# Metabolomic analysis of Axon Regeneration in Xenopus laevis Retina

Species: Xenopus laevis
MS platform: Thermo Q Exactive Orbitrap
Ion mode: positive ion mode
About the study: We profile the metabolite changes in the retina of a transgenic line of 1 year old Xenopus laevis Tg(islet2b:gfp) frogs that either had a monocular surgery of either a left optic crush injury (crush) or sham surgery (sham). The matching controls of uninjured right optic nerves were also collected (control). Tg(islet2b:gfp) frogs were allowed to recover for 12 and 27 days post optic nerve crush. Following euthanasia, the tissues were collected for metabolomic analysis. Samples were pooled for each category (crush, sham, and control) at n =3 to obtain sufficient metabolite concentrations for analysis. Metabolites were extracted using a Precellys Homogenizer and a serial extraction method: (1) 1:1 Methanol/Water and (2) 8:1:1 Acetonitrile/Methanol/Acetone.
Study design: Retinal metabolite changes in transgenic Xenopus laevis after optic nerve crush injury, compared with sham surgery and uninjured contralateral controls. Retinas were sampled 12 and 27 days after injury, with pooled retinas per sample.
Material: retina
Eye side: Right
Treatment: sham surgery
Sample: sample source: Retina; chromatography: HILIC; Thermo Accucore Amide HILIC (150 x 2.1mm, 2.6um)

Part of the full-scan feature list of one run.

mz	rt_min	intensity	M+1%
388.2404	2.89	5.8e5	24
338.2598	2.89	5.8e5	-
349.1821	2.89	5.7e5	-
708.4871	2.89	5.7e5	31
195.1487	2.89	5.6e5	-
296.2937	2.89	5.6e5	-
212.1486	2.89	5.5e5	-
258.2784	2.89	5.3e5	-
116.1070	2.89	5.3e5	-
299.3049	2.89	5.2e5	-
91.0544	2.89	5.2e5	-
453.2081	2.89	5.1e5	-
119.1179	2.89	5.0e5	-
409.1822	2.89	5.0e5	-
321.1299	2.89	5.0e5	-
597.3381	2.89	4.7e5	-
123.0790	2.89	4.7e5	-
69.0453	2.89	4.6e5	-
273.0835	2.89	4.6e5	-
654.3958	2.89	4.6e5	36
111.0917	2.89	4.6e5	-
198.0972	2.89	4.5e5	-
553.3121	2.89	4.5e5	-
330.1987	2.89	4.5e5	22
564.3572	2.89	4.5e5	-
210.1345	2.89	4.4e5	-
111.0554	2.89	4.4e5	-
138.0425	2.89	4.4e5	-
610.3698	2.89	4.2e5	37
566.3437	2.89	4.1e5	41
393.2081	2.89	4.1e5	-
180.0585	2.89	4.0e5	-
354.4082	2.89	4.0e5	-
127.1228	2.89	3.9e5	-
215.1248	2.89	3.9e5	-
388.3925	2.89	3.8e5	25
493.3119	2.89	3.8e5	-
641.3643	2.89	3.7e5	-
444.3305	2.89	3.7e5	-
437.2344	2.89	3.7e5	-
328.2319	2.89	3.6e5	-
236.1500	2.89	3.6e5	-
522.3176	2.89	3.6e5	-
277.1041	2.89	3.5e5	-
698.4218	2.89	3.5e5	36
376.3562	2.89	3.4e5	-
330.3144	2.89	3.4e5	-
752.5132	2.89	3.3e5	39
155.1175	2.89	3.3e5	-
331.2081	2.89	3.3e5	-
631.2991	2.89	3.1e5	-
313.1975	2.89	3.1e5	-
71.0820	2.89	3.1e5	-
308.2422	2.89	3.0e5	-
195.1222	2.89	3.0e5	-
302.2833	2.89	2.9e5	-
836.5200	2.89	2.8e5	42
599.3881	2.89	2.8e5	-
371.0911	2.89	2.8e5	-
87.0921	2.89	2.7e5	-
608.3832	2.89	2.7e5	-
173.0781	2.89	2.6e5	-
114.1277	2.89	2.6e5	-
252.1434	2.89	2.5e5	-
478.2915	2.89	2.5e5	-
101.1075	2.89	2.4e5	-
527.2732	2.89	2.4e5	-
537.3382	2.89	2.4e5	-
481.2604	2.89	2.4e5	-
240.1798	2.89	2.3e5	-
581.3642	2.89	2.3e5	-
685.3902	2.89	2.3e5	-
314.3406	2.89	2.3e5	-
742.4480	2.89	2.2e5	44
362.3040	2.89	2.2e5	-
374.2612	2.89	2.2e5	-
272.2939	2.89	2.2e5	-
140.0679	2.89	2.1e5	-
120.0808	2.89	2.1e5	-
241.1692	2.89	2.1e5	-
158.1536	2.89	2.1e5	-
652.4092	2.89	2.1e5	-
200.2004	2.89	2.1e5	-
336.2362	2.89	2.1e5	-
334.2861	2.89	2.0e5	-
562.4154	2.89	2.0e5	-
268.2109	2.89	2.0e5	-
97.0763	2.89	1.9e5	-
340.3564	2.89	1.9e5	-
204.1741	2.89	1.9e5	-
156.0417	2.89	1.8e5	-
340.2569	2.89	1.8e5	-
129.1384	2.89	1.8e5	-
387.0859	2.89	1.7e5	-
625.3903	2.89	1.7e5	-
571.2989	2.89	1.7e5	-
372.2422	2.89	1.7e5	-
838.5352	2.89	1.7e5	-
796.5392	2.89	1.6e5	-
82.0530	2.89	1.6e5	-
669.4161	2.89	1.5e5	-
218.1897	2.89	1.5e5	-
372.2578	2.89	1.5e5	-
273.1666	2.96	1.5e6	14
205.0790	2.96	1.5e6	12
69.0454	2.96	1.4e6	-
313.3205	2.96	1.4e6	18
286.3097	2.96	1.4e6	14
352.1815	2.96	1.4e6	16
576.4092	2.96	1.4e6	29
432.2792	2.96	1.3e6	21
139.1227	2.96	1.3e6	-
118.1227	2.96	1.3e6	-
270.3148	2.96	1.2e6	17
312.2889	2.96	1.2e6	19
532.3831	2.96	1.2e6	28
620.4353	2.96	1.2e6	37
285.2894	2.96	1.2e6	19
103.0950	2.96	1.2e6	-
342.3359	2.96	1.2e6	17
271.2738	2.96	1.2e6	13
277.1134	2.96	1.2e6	24
159.0274	2.96	1.2e6	-
270.2786	2.96	1.2e6	20
203.1751	2.96	1.1e6	-
116.1071	2.96	1.1e6	-
349.1824	2.96	1.1e6	19
414.3357	2.96	1.1e6	24
476.3054	2.96	1.1e6	21
365.1564	2.96	1.1e6	-
155.1442	2.96	1.1e6	-
296.2940	2.96	1.1e6	22
102.1280	2.96	1.0e6	-
393.2084	2.96	1.0e6	-
81.0453	2.96	9.8e5	-
228.2317	2.96	9.4e5	16
366.2913	2.96	9.4e5	31
299.3051	2.96	9.4e5	22
409.1824	2.96	9.4e5	17
91.0545	2.96	9.3e5	-
321.1302	2.96	8.8e5	17
597.3385	2.96	8.7e5	46
553.3124	2.96	8.6e5	26
453.2085	2.96	8.4e5	-
258.2785	2.96	8.4e5	17
641.3648	2.96	8.3e5	42
111.0918	2.96	8.2e5	-
119.1180	2.96	8.1e5	-
664.4614	2.96	8.1e5	44
324.1503	2.96	8.0e5	31
520.3315	2.96	8.0e5	25
277.1043	2.96	7.9e5	-
195.1488	2.96	7.8e5	-
338.2600	2.96	7.8e5	21
123.0791	2.96	7.5e5	-
374.3408	2.96	7.5e5	26
196.2056	2.96	7.5e5	10
708.4877	2.96	7.4e5	41
160.1329	2.96	7.4e5	-
124.0869	2.96	7.3e5	-
153.1384	2.96	7.3e5	-
631.2997	2.96	7.0e5	27
654.3965	2.96	7.0e5	39
488.3568	2.96	6.9e5	35
587.2734	2.96	6.8e5	-
437.2348	2.96	6.8e5	-
127.1229	2.96	6.7e5	-
610.3703	2.96	6.6e5	38
200.2369	2.96	6.4e5	-
685.3910	2.96	6.4e5	23
497.2346	2.96	6.4e5	-
493.3124	2.96	6.4e5	27
133.0759	2.96	6.3e5	-
285.3274	2.96	6.3e5	26
509.2864	2.96	6.1e5	-
566.3441	2.96	6.1e5	36
180.0586	2.96	5.9e5	-
331.2082	2.96	5.8e5	-
698.4226	2.96	5.8e5	34
144.9819	2.96	5.7e5	-
388.2408	2.96	5.7e5	-
106.0653	2.96	5.6e5	-
537.3386	2.96	5.5e5	-
212.1488	2.96	5.4e5	-
340.3203	2.96	5.2e5	-
388.3928	2.96	5.1e5	-
330.3147	2.96	5.1e5	-
106.0459	2.96	5.1e5	-
541.2609	2.96	4.8e5	-
111.0554	2.96	4.8e5	-
195.1224	2.96	4.8e5	-
522.3180	2.96	4.8e5	34
581.3646	2.96	4.8e5	-
208.1175	2.96	4.7e5	-
302.2837	2.96	4.7e5	-
481.2607	2.96	4.7e5	-
444.3308	2.96	4.6e5	32
371.0914	2.96	4.6e5	-
114.1278	2.96	4.6e5	-
564.3576	2.96	4.6e5	31
210.1347	2.96	4.6e5	-
121.9744	2.96	4.6e5	-
272.2941	2.96	4.5e5	-
543.2472	2.96	4.4e5	-
102.0552	2.96	4.4e5	-
126.1276	2.96	4.4e5	-
354.4085	2.96	4.4e5	-
254.1532	2.96	4.4e5	-
675.3258	2.96	4.3e5	-
155.1176	2.96	4.3e5	-
188.1641	2.96	4.2e5	-
449.2862	2.96	4.2e5	-
71.0820	2.96	4.2e5	-
308.2425	2.96	4.1e5	-
97.0764	2.96	4.0e5	-
132.0030	2.96	4.0e5	-
314.3407	2.96	4.0e5	-
251.1847	2.96	4.0e5	-
599.3887	2.96	4.0e5	35
729.4168	2.96	3.9e5	-
242.2472	2.96	3.9e5	-
129.1385	2.96	3.9e5	-
328.3201	2.96	3.9e5	-
836.5209	2.96	3.9e5	60
313.1977	2.96	3.8e5	-
752.5137	2.96	3.8e5	23
625.3907	2.96	3.8e5	14
101.1076	2.96	3.8e5	-
376.3564	2.96	3.8e5	-
527.2733	2.96	3.7e5	-
227.1537	2.96	3.7e5	-
719.3517	2.96	3.7e5	-
254.2836	2.96	3.6e5	-
87.0921	2.96	3.6e5	-
362.3044	2.96	3.6e5	-
330.1990	2.96	3.5e5	-
483.2471	2.96	3.5e5	-
193.1332	2.96	3.5e5	-
172.1692	2.96	3.4e5	-
428.3723	2.96	3.3e5	-
202.1797	2.96	3.3e5	-
230.2473	2.96	3.3e5	-
359.2215	2.96	3.3e5	-
608.3837	2.96	3.2e5	-
121.0162	2.96	3.2e5	-
158.1537	2.96	3.2e5	-
193.1809	2.96	3.2e5	-
122.0964	2.96	3.1e5	-
374.2615	2.96	3.1e5	-
571.2997	2.96	3.1e5	-
478.2920	2.96	3.1e5	-
91.0536	2.96	3.1e5	-
465.2602	2.96	3.0e5	-
186.1849	2.96	3.0e5	-
370.3671	2.96	3.0e5	-
387.0863	2.96	2.9e5	-
276.2682	2.96	2.9e5	-
773.4434	2.96	2.9e5	-
148.0965	2.96	2.9e5	-
280.2994	2.96	2.9e5	-
105.1042	2.96	2.9e5	-
393.2849	2.96	2.8e5	-
174.1486	2.96	2.8e5	-
525.2871	2.96	2.8e5	-
585.2872	2.96	2.8e5	-
334.2863	2.96	2.8e5	-
241.1693	2.96	2.7e5	-
495.0891	2.96	2.7e5	-
405.0524	2.96	2.7e5	-
629.3132	2.96	2.7e5	-
742.4488	2.96	2.6e5	-
150.1274	2.96	2.6e5	-
763.3779	2.96	2.6e5	-
340.3567	2.96	2.6e5	-
268.2111	2.96	2.5e5	-
421.3160	2.96	2.5e5	-
190.1587	2.96	2.5e5	-
499.2208	2.96	2.4e5	-
119.0854	2.96	2.4e5	-
240.2681	2.96	2.4e5	-
215.1249	2.96	2.4e5	-
796.5396	2.96	2.4e5	24
136.1119	2.96	2.4e5	-
615.3256	2.96	2.4e5	-
239.1484	2.96	2.4e5	-
214.2524	2.96	2.4e5	-
286.2731	2.96	2.3e5	-
336.2365	2.96	2.3e5	-
394.3225	2.96	2.3e5	-
141.1019	2.96	2.3e5	-
178.1587	2.96	2.3e5	-
652.4100	2.96	2.2e5	-
255.1562	2.96	2.2e5	-
218.1900	2.96	2.2e5	-
569.3131	2.96	2.2e5	-
204.1743	2.96	2.2e5	-
677.3226	2.96	2.2e5	-
134.0960	2.96	2.2e5	-
589.2701	2.96	2.2e5	-
90.9770	2.96	2.2e5	-
176.1430	2.96	2.2e5	-
342.3724	2.96	2.1e5	-
192.1744	2.96	2.1e5	-
372.2421	2.96	2.1e5	-
212.1429	2.96	2.1e5	-
356.3150	2.96	2.0e5	-
438.3778	2.96	2.0e5	-
146.9801	2.96	2.0e5	-
838.5367	2.96	2.0e5	73
405.2599	2.96	2.0e5	-
659.5822	2.96	2.0e5	-
220.0898	2.96	1.9e5	-
116.1434	2.96	1.9e5	-
162.1274	2.96	1.9e5	-
222.1694	2.96	1.9e5	-
482.4037	2.96	1.9e5	-
212.2004	2.96	1.9e5	-
165.1384	2.96	1.8e5	-
278.0668	2.96	1.8e5	-
301.0743	2.96	1.8e5	-
213.1381	2.96	1.8e5	-
257.1280	2.96	1.8e5	-
564.3951	2.96	1.8e5	-
169.1696	2.96	1.7e5	-
669.4169	2.96	1.7e5	-
144.1381	2.96	1.7e5	-
570.4561	2.96	1.7e5	-
97.0400	2.96	1.7e5	-
124.0757	2.96	1.7e5	-
550.6274	2.96	1.7e5	-
240.9664	2.96	1.7e5	-
658.5085	2.96	1.7e5	-
244.2266	2.96	1.7e5	-
472.3622	2.96	1.7e5	-
115.1230	2.96	1.6e5	-
786.4745	2.96	1.6e5	-
516.3882	2.96	1.6e5	-
372.2584	2.96	1.6e5	-
526.4299	2.96	1.6e5	-
254.1896	2.96	1.6e5	-
400.3048	2.96	1.5e5	-
512.4143	2.96	1.5e5	-
244.2630	2.96	1.5e5	-
283.1744	2.96	1.5e5	-
351.2000	2.96	1.5e5	-
178.0720	2.98	1.4e6	-
166.0720	2.98	9.9e5	-
175.0013	2.98	8.4e5	-
200.0538	2.98	5.1e5	-
328.2321	2.98	3.3e5	-
195.0985	2.98	3.3e5	-
236.1502	2.98	3.2e5	-
402.3568	2.98	2.7e5	-
240.1800	2.98	2.6e5	-
430.3879	2.98	2.3e5	-
273.0838	2.98	2.1e5	-
296.2425	2.98	1.8e5	-
635.3656	2.98	1.8e5	-
114.0662	3.12	1.2e6	4
146.1172	3.12	1.2e6	-
182.1032	3.12	1.2e6	9
300.3251	3.12	1.1e6	21
113.1074	3.12	1.0e6	8
360.3612	3.12	9.1e5	29
130.1588	3.12	7.9e5	10
233.2005	3.12	7.9e5	-
279.0925	3.12	6.8e5	18
318.2912	3.12	6.4e5	22
337.2394	3.12	5.6e5	10
166.0719	3.12	5.3e5	8
167.1538	3.12	5.1e5	9
282.3147	3.12	4.6e5	20
346.3093	3.12	4.5e5	24
316.2109	3.12	4.5e5	17
228.2315	3.12	4.4e5	17
368.4239	3.12	4.1e5	26
125.1072	3.12	4.0e5	-
348.2092	3.12	4.0e5	21
228.2679	3.12	3.7e5	16
217.1041	3.12	3.7e5	-
159.0273	3.12	3.7e5	-
100.1123	3.12	3.6e5	-
178.0719	3.12	3.4e5	-
263.0881	3.12	3.3e5	20
141.1382	3.12	3.2e5	-
272.1848	3.12	3.0e5	-
118.0862	3.12	3.0e5	-
318.2781	3.12	2.9e5	23
261.1301	3.12	2.8e5	-
154.0719	3.12	2.8e5	-
273.1664	3.12	2.8e5	-
175.0013	3.12	2.8e5	-
305.1561	3.12	2.7e5	14
326.3770	3.12	2.6e5	24
314.3042	3.12	2.6e5	16
348.3249	3.12	2.4e5	23
313.3202	3.12	2.2e5	-
138.0488	3.12	2.2e5	-
250.1039	3.12	2.1e5	-
205.0789	3.12	2.1e5	-
